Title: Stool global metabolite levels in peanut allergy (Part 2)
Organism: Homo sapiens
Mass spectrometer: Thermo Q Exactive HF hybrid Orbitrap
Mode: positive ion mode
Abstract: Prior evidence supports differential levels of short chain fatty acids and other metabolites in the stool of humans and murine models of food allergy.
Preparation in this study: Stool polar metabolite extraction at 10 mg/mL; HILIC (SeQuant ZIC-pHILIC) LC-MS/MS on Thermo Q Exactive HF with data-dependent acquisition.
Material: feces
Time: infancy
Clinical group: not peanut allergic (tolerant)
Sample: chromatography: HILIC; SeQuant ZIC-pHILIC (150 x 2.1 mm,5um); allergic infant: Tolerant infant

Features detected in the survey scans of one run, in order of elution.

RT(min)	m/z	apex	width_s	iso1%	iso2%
6.19	191.1031	2.7e5	16	-	-
6.19	213.0875	1.0e5	13	-	-
6.19	229.0637	1.0e5	26	-	-
6.21	99.0560	1.8e5	12	-	-
6.21	159.0657	1.8e5	6	-	-
6.21	238.1063	1.2e5	15	-	-
6.21	257.1860	1.0e5	13	-	-
6.23	244.0973	8.8e5	7	-	-
6.23	284.1482	6.8e5	24	14	-
6.23	424.1883	4.4e5	40	-	-
6.23	300.3425	3.9e5	15	-	-
6.23	118.0868	3.5e5	51	-	-
6.23	200.0376	1.9e5	18	-	-
6.23	126.0670	1.8e5	14	-	-
6.23	229.1187	1.8e5	37	-	-
6.23	160.1343	1.6e5	7	-	-
6.23	213.1240	1.5e5	26	-	-
6.23	272.1602	1.2e5	8	-	-
6.23	257.1881	1.1e5	19	-	-
6.23	279.0965	1.0e5	22	-	-
6.23	279.0940	1.0e5	18	-	-
6.25	202.1078	5.9e5	28	10	-
6.25	163.1333	4.1e5	77	-	-
6.25	218.1223	3.4e5	25	-	-
6.25	283.1415	3.3e5	27	-	-
6.25	76.0401	3.0e5	19	-	-
6.25	479.2761	2.5e5	16	40	-
6.25	213.0991	2.4e5	44	-	-
6.25	81.0536	1.9e5	97	-	-
6.25	204.0873	1.8e5	7	-	-
6.25	151.0621	1.8e5	13	-	-
6.25	162.1129	1.7e5	28	-	-
6.25	182.0794	1.6e5	18	-	-
6.25	180.1021	1.5e5	15	-	-
6.25	294.2556	1.4e5	47	-	-
6.25	381.2012	1.4e5	33	-	-
6.25	222.0981	1.3e5	26	-	-
6.25	305.1263	1.3e5	16	-	-
6.25	317.1804	1.1e5	22	-	-
6.27	284.1502	6.7e5	28	14	-
